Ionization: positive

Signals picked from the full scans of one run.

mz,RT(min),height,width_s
126.966,4.39,1.9e1,15
336.817,4.39,7.1e0,6
267.893,4.40,1.6e1,15
103.966,4.40,9.1e0,6
270.858,4.40,9.1e0,9
146.949,4.42,1.0e1,8
208.940,4.42,7.1e0,15
298.852,4.44,1.4e1,5
377.846,4.44,8.1e0,10
257.834,4.44,6.1e0,7
171.145,4.44,5.1e0,5
135.967,4.46,2.1e1,16
155.969,4.46,8.1e0,11
183.922,4.46,6.1e0,7
157.998,4.47,1.6e1,8
153.961,4.47,1.5e1,11
211.426,4.47,1.0e1,29
100.086,4.47,9.2e0,9
375.840,4.47,8.1e0,6
385.838,4.49,1.4e1,10
147.931,4.51,1.3e1,8
145.053,4.54,1.6e1,7
153.957,4.54,1.5e1,18
108.513,4.54,1.1e1,16
183.927,4.54,1.0e1,10
304.849,4.54,9.1e0,18
381.841,4.56,1.1e1,9
313.899,4.56,1.1e1,12
208.940,4.56,7.1e0,15
165.987,4.56,6.1e0,9
156.986,4.57,2.1e1,8
384.848,4.57,1.4e1,14
223.054,4.57,1.4e1,8
112.015,4.59,2.2e1,6
102.505,4.59,1.1e1,4
386.833,4.61,1.3e1,18
155.006,4.63,1.6e1,5
684.083,4.63,1.6e1,6
329.829,4.63,7.7e0,9
126.968,4.66,2.1e1,7
184.925,4.66,2.1e1,16
187.927,4.66,2.0e1,16
118.958,4.66,1.6e1,8
149.932,4.66,1.3e1,9
297.080,4.68,2.3e1,20
201.006,4.68,1.0e1,12
383.842,4.69,2.0e1,13
178.988,4.71,2.1e1,18
155.001,4.71,1.7e1,9
301.853,4.71,1.5e1,10
313.904,4.71,1.2e1,9
149.021,4.71,6.6e0,4
100.961,4.73,2.3e1,18
267.888,4.73,1.9e1,12
558.269,4.73,1.1e1,8
260.887,4.73,1.1e1,9
259.845,4.73,9.8e0,11
256.849,4.73,9.1e0,5
147.039,4.73,7.1e0,4
185.987,4.76,2.3e1,15
252.854,4.76,1.3e1,14
130.969,4.78,2.3e1,5
119.962,4.78,1.8e1,13
116.968,4.78,1.5e1,12
380.846,4.78,1.5e1,9
111.973,4.78,7.6e0,4
333.822,4.78,7.1e0,8
130.062,4.80,2.5e1,8
158.001,4.80,1.5e1,18
126.971,4.80,1.4e1,11
189.930,4.80,1.2e1,12
102.009,4.80,9.1e0,7
110.959,4.81,1.0e1,7
144.959,4.81,9.2e0,6
451.105,4.81,8.1e0,7
103.961,4.81,7.1e0,8
187.927,4.83,2.1e1,10
153.958,4.83,1.5e1,7
127.969,4.83,1.1e1,7
313.898,4.83,1.0e1,6
147.942,4.85,2.0e1,8
124.959,4.85,1.3e1,6
438.773,4.85,8.1e0,4
128.955,4.86,2.5e1,11
109.971,4.86,1.6e1,11
431.021,4.91,2.1e1,10
775.014,4.91,1.5e1,9
297.076,4.93,2.2e1,10
189.979,4.93,2.0e1,10
119.050,4.93,1.7e1,10
128.034,4.93,8.1e0,7
142.995,4.95,1.6e1,7
109.967,4.98,1.7e1,7
158.003,4.98,1.4e1,7
112.954,5.00,1.7e1,10
155.969,5.00,1.2e1,11
110.978,5.03,1.4e1,11
313.910,5.03,1.0e1,7
144.960,5.05,1.4e1,6
108.909,5.07,5.1e0,8
155.974,5.08,1.1e1,7
181.922,5.10,1.3e1,13
114.965,5.12,2.5e1,8
211.432,5.14,1.3e1,12
102.010,5.14,1.0e1,20
161.968,5.14,9.1e0,6
278.897,5.14,7.7e0,10
236.170,5.15,1.8e1,7
281.048,5.17,1.6e1,9
385.836,5.17,1.0e1,15
294.871,5.17,6.1e0,9
293.884,5.19,1.7e1,9
108.514,5.19,1.5e1,50
303.868,5.19,1.4e1,6
159.963,5.19,1.4e1,19
155.969,5.19,1.2e1,14
302.847,5.20,1.3e1,6
256.859,5.20,1.1e1,7
297.077,5.22,2.0e1,16
300.860,5.22,1.3e1,9
117.931,5.24,1.3e1,10
181.926,5.25,1.1e1,7
231.968,5.25,1.0e1,6
100.082,5.25,7.1e0,10
114.073,5.25,6.1e0,10
109.515,5.27,7.1e0,11
439.759,5.27,7.1e0,15
383.834,5.29,1.4e1,16
119.958,5.31,2.1e1,33
110.973,5.31,1.3e1,5
146.958,5.31,8.1e0,9
155.002,5.32,1.9e1,30
185.925,5.32,1.7e1,5
243.886,5.32,1.6e1,13
335.064,5.32,1.5e1,6
102.507,5.32,1.4e1,30
184.929,5.32,1.3e1,14
211.425,5.32,1.1e1,8
171.149,5.34,1.0e1,24
152.974,5.34,5.1e0,8
128.029,5.36,1.1e1,9
112.959,5.37,2.2e1,15
126.964,5.37,1.3e1,6
298.078,5.39,1.4e1,13
144.961,5.39,1.0e1,9
128.032,5.42,1.0e1,7
503.170,5.44,1.6e1,4
101.938,5.44,7.1e0,7
449.755,5.44,7.1e0,8
103.962,5.46,1.4e1,28
179.072,5.46,1.0e1,6
223.064,5.48,1.3e1,13
109.968,5.49,1.7e1,29
161.970,5.49,1.0e1,14
108.963,5.51,2.1e1,9
184.924,5.51,1.8e1,24
298.862,5.51,1.4e1,10
300.857,5.51,1.1e1,7
211.425,5.51,7.6e0,9
302.856,5.54,1.6e1,15
291.884,5.54,9.1e0,8
380.837,5.56,1.1e1,9
149.938,5.58,1.9e1,19
258.859,5.58,1.5e1,6
313.906,5.58,1.3e1,12
179.992,5.59,7.1e0,15
126.967,5.61,2.0e1,17
124.960,5.61,1.3e1,10
109.970,5.63,1.7e1,18
156.989,5.63,1.7e1,14
106.906,5.63,4.3e0,8
110.975,5.65,1.7e1,11
189.929,5.65,1.0e1,14
142.991,5.66,2.3e1,6
267.896,5.66,2.1e1,14
102.957,5.66,1.4e1,9
379.842,5.66,1.2e1,8
188.982,5.66,8.1e0,11
202.421,5.66,5.1e0,7
111.971,5.68,9.1e0,7
185.922,5.70,1.9e1,17
211.432,5.71,9.3e0,9
133.929,5.71,6.1e0,9
297.082,5.73,2.4e1,16
236.167,5.73,1.5e1,24
243.882,5.75,1.8e1,19
335.061,5.75,9.1e0,11
102.506,5.76,1.4e1,13
244.893,5.76,9.1e0,5
121.958,5.76,6.1e0,11
223.060,5.78,1.2e1,10
128.034,5.78,7.1e0,11
100.085,5.78,5.1e0,5
117.933,5.80,2.0e1,10
126.969,5.82,1.4e1,15
301.854,5.83,1.3e1,11
149.989,5.83,5.1e0,6
100.258,5.85,7.1e0,6
313.904,5.87,1.4e1,7
201.011,5.87,9.1e0,9
